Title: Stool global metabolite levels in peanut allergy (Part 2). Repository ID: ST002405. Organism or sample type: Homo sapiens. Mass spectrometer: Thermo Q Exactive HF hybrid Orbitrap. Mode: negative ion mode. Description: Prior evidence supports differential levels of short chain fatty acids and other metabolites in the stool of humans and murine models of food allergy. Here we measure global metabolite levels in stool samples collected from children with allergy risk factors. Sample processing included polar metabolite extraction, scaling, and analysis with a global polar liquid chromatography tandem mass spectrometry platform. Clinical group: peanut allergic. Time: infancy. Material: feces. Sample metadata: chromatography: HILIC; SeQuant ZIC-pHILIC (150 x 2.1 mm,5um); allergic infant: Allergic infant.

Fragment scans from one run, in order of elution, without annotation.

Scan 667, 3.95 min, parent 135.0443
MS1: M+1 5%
Product m/z  I(rel)
58.9407  163
77.9498  190
79.8883  164
79.9362  172
91.0541  266
107.8899  210
135.0441  1000

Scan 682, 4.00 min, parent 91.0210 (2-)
Product m/z  I(rel)
59.9663  104
74.9898  1000
75.9611  47
91.0212  173
93.0004  706

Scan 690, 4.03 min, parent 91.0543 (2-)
Product m/z  I(rel)
59.9663  108
74.9898  1000
75.9611  57
93.0004  655

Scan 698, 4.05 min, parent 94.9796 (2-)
Product m/z  I(rel)
76.8010  10
76.9690  1000
83.9421  10
94.9797  420

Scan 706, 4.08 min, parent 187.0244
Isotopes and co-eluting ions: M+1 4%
Product m/z  I(rel)
55.0177  14
57.0334  9
59.0128  138
71.0126  13
72.9918  9
73.0286  126
76.9133  10
76.9182  9
76.9354  8
77.9464  9
84.0670  7
84.0731  9
84.9921  41
85.0282  37
87.0080  49
87.9352  7
89.0232  16
91.0392  74
107.8820  7
112.9872  585
117.0185  57
125.0599  82
127.0784  7
133.0674  8
133.0779  8
143.0336  8
143.0702  11
145.0133  29
169.0504  32
187.0246  1000

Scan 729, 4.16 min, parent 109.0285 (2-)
Product m/z  I(rel)
81.0336  16
91.0180  28
109.0286  1000

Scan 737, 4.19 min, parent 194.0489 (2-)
Product m/z  I(rel)
76.7013  6
77.9488  7
79.9564  326
80.9641  46
86.0599  6
106.9798  49
107.8847  7
121.7877  5
123.0443  27
124.0067  17
128.0711  6
130.0865  7
150.0554  8
155.1482  6
194.0491  1000

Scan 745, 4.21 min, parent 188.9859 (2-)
Product m/z  I(rel)
79.9563  98
80.9642  14
108.0209  31
109.0286  1000
145.0401  36
188.9861  773

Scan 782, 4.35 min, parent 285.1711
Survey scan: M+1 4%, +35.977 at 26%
Product m/z  I(rel)
71.0489  6
83.0490  6
113.0962  7
125.0347  7
154.9595  6
195.0774  16
213.1243  21
255.0447  15
285.1716  1000

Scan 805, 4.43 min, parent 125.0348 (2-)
Product m/z  I(rel)
53.0572  30
58.9364  50
68.1368  34
70.6963  46
73.2606  41
73.2653  41
76.4796  46
76.4845  40
76.5738  50
76.5869  47
77.9446  43
80.5796  40
83.4310  36
83.6062  46
83.6113  47
83.6177  31
83.6836  36
83.6955  42
83.7099  46
86.3627  49
87.5191  41
87.5390  34
91.7626  40
96.2927  33
125.0350  1000
132.9285  50

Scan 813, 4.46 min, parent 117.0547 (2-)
Product m/z  I(rel)
54.1278  16
54.3331  15
65.0005  16
70.5192  15
71.0492  790
72.7497  16
73.5667  17
76.9201  18
77.9457  28
80.4963  17
83.8050  18
83.8482  17
83.8546  21
91.6910  15
91.8774  17
107.8815  22
117.0549  1000
133.0268  24

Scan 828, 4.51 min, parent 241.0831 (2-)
Product m/z  I(rel)
125.0349  1000
169.0975  14
181.0984  20
197.1300  59
223.1094  20

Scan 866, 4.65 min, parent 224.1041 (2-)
Product m/z  I(rel)
58.0288  79
67.0180  9
72.9920  9
73.6943  9
75.8548  7
79.9563  77
80.3330  9
81.9927  9
84.0076  32
97.0393  45
113.0708  34
114.0550  9
121.7863  8
124.0396  18
125.0349  163
151.0502  13
153.0664  625
155.2278  17
162.0664  11
165.0665  695
181.0976  43
183.3980  12
184.4825  9
207.0774  12
220.0644  12
224.1043  1000

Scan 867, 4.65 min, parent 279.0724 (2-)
Product m/z  I(rel)
59.0128  943
64.9513  28
71.0128  32
73.0285  276
76.0421  17
79.6459  20
83.3091  19
85.0281  60
87.0078  528
87.2307  20
89.0231  74
91.0391  249
96.2304  19
107.0491  110
112.9872  269
114.0552  22
115.0390  28
115.0863  78
116.0168  20
116.0707  199
117.0186  185
119.0491  22
127.0867  87
133.1609  18
145.0134  106
150.0042  68
159.0296  34
161.0447  29
163.0384  20
173.0925  77
187.0246  808
205.0355  254
220.1271  18
233.1048  57
235.1462  31
279.0732  1000

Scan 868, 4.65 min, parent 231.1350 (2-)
Product m/z  I(rel)
74.0237  84
79.9564  144
107.8754  10
130.0862  31
139.0865  15
141.1026  39
143.1182  112
169.0975  54
187.1086  1000
220.0647  63
231.1353  368

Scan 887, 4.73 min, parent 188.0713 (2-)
Product m/z  I(rel)
59.0128  730
73.6142  15
73.6482  17
73.6634  14
74.0238  510
76.8301  21
79.9559  54
80.2799  20
80.3374  17
80.3425  18
83.9927  14
84.0343  20
92.1545  16
92.1607  19
92.2306  16
96.6535  15
98.0602  141
100.0391  24
100.0754  22
107.8820  18
108.0440  23
112.9866  55
113.9901  52
114.0546  48
116.0497  460
116.0699  19
118.0494  19
126.0552  346
142.0658  138
144.0442  59
144.0661  659
144.0801  90
155.2769  22
183.4453  21
183.4660  17
188.0706  1000

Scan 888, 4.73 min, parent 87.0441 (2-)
Product m/z  I(rel)
54.1309  25
56.0278  22
70.1994  23
70.4594  21
70.5292  21
73.2915  27
73.4001  26
73.4042  22
76.5335  28
76.5987  26
76.6280  34
83.6685  28
83.7188  26
87.0442  1000
100.8778  27

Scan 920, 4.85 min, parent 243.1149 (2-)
Product m/z  I(rel)
79.9565  18
96.9592  175
195.0656  10
243.1152  1000
345.1401  8

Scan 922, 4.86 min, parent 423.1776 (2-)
Product m/z  I(rel)
71.0127  13
91.0544  44
101.0234  53
114.0552  349
126.0183  12
218.0824  108
243.1136  27
246.1143  42
261.1250  1000
303.1342  12
315.1329  13
333.1459  169
423.1757  876

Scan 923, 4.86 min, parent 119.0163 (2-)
Product m/z  I(rel)
58.9386  587
79.1287  716
79.1742  741
79.2224  840
79.2907  798
82.7366  630
82.8098  724
82.8614  1000
82.9333  572
82.9610  840
86.7023  773
96.2325  717
121.7872  909
125.4685  714
132.9768  851

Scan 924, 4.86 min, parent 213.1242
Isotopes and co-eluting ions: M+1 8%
Product m/z  I(rel)
58.9389  15
77.9467  11
79.9479  9
79.9562  13
80.0141  10
96.0442  43
98.0597  11
111.0441  9
114.0551  247
123.0551  9
154.8345  15
169.1345  15
182.9331  8
213.1246  1000

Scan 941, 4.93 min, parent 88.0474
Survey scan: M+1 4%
Product m/z  I(rel)
52.9662  8
54.1281  11
77.9427  10
86.3634  10
88.0476  1000

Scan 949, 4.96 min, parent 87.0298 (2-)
Product m/z  I(rel)
87.0442  1000

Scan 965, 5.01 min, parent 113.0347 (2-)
Product m/z  I(rel)
54.4135  16
58.9364  24
64.4148  28
68.8063  18
68.9947  1000
69.0334  20
75.7656  18
75.8831  21
75.9438  19
75.9917  25
76.5850  17
77.9439  31
79.2702  18
79.2927  21
82.8360  19
82.9141  19
82.9379  22
83.0128  23
85.0287  21
86.8817  21
100.4932  18
107.8815  22
113.0348  607
121.7853  27
133.1637  27

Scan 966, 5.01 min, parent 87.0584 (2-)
Product m/z  I(rel)
87.0442  1000

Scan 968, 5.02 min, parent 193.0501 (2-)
Product m/z  I(rel)
89.0385  66
105.0371  117
117.0339  74
130.0864  14
134.0366  1000
137.0234  10
149.0602  118
154.7925  12
178.0269  101
182.8850  12
193.0508  345

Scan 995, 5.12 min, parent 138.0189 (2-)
Product m/z  I(rel)
56.4913  11
58.0632  12
66.0339  378
73.7449  12
76.9136  14
76.9861  17
84.0613  16
86.3649  16
88.1086  15
91.5397  12
94.0289  1000
123.0317  220
133.1142  21
138.0182  61
155.2554  16
155.2694  17
157.8087  11

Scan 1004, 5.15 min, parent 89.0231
Product m/z  I(rel)
61.0702  17
71.0125  35
72.8910  17
87.0080  19
87.0344  21
89.0235  1000

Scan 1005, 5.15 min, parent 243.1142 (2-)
Product m/z  I(rel)
75.0078  19
79.9565  13
95.9512  8
96.9591  163
243.1152  1000
345.1393  12
389.2712  7

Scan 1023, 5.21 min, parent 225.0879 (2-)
Product m/z  I(rel)
59.0127  30
67.0177  17
71.0128  47
82.0287  6
84.0080  5
97.0395  13
112.0392  28
113.0712  45
121.7865  6
123.0557  13
124.0394  7
125.0347  51
151.0500  6
152.0588  12
153.0662  62
154.0697  5
165.0665  155
166.0695  11
167.0460  24
179.0455  7
179.0821  15
181.0979  365
207.0778  42
225.0881  1000

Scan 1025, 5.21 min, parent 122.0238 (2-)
Product m/z  I(rel)
58.9394  55
63.2757  36
70.7002  48
77.9483  66
78.0336  156
79.6063  43
82.9827  53
85.0162  39
95.8835  49
96.2315  48
107.8881  52
122.0239  1000
133.0723  51

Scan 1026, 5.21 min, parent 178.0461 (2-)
Product m/z  I(rel)
76.5700  11
79.9564  1000
83.7636  12
96.2229  10
107.8792  11
134.0352  62
154.8991  13
163.0758  110
178.0471  90
183.0126  11
232.1479  70
276.1371  224
277.1398  38

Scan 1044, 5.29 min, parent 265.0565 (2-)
Product m/z  I(rel)
59.0128  562
64.9511  45
68.9972  1000
71.0129  75
72.9920  192
73.0285  804
73.0394  133
74.0055  58
75.0077  126
77.9463  15
85.0280  47
87.0078  767
87.1816  13
87.4045  14
91.0392  101
91.5872  14
101.0235  480
103.0021  45
107.8829  13
112.9871  664
117.0178  14
129.0185  185
133.4195  16
146.0630  69
147.0440  48
161.0450  340
164.0717  86
173.0083  123
177.0394  25
178.0358  47
183.8619  13
187.0246  216
205.0351  176
221.0931  438
223.0465  34
265.0569  213

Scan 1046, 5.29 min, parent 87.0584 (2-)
Product m/z  I(rel)
87.0442  1000

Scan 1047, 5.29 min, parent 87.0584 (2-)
Product m/z  I(rel)
73.5377  1000
76.8633  996

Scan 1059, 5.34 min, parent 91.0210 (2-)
Product m/z  I(rel)
58.9383  11
59.0126  12
59.9663  103
74.9898  1000
75.9613  54
91.0211  177
93.0004  687

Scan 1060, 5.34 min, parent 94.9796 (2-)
Product m/z  I(rel)
76.9691  1000
94.9797  378

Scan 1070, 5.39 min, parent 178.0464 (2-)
Product m/z  I(rel)
79.9564  1000
134.0351  11
163.0761  126
178.0468  106
189.0910  18
232.1479  60
276.1373  218
277.1399  32

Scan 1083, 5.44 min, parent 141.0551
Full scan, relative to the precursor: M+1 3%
Product m/z  I(rel)
52.9061  7
69.0334  15
71.0124  12
77.9479  11
97.0650  350
107.8900  12
133.0606  13
141.0551  1000

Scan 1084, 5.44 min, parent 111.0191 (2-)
Product m/z  I(rel)
51.8424  22
54.1272  23
58.9373  30
62.3520  20
66.3538  29
70.3198  27
70.3878  25
70.4269  24
70.7008  28
73.3878  27
73.4126  34
73.4378  27
76.6102  23
76.6366  29
76.6812  34
76.7243  25
77.9451  30
80.0828  30
80.1250  31
80.1303  27
83.7030  23
83.7618  32
83.7806  23
83.7924  36
83.7974  31
83.8341  26
83.8393  25
91.9701  29
101.3503  25
107.8817  38
111.0191  1000
121.7919  24
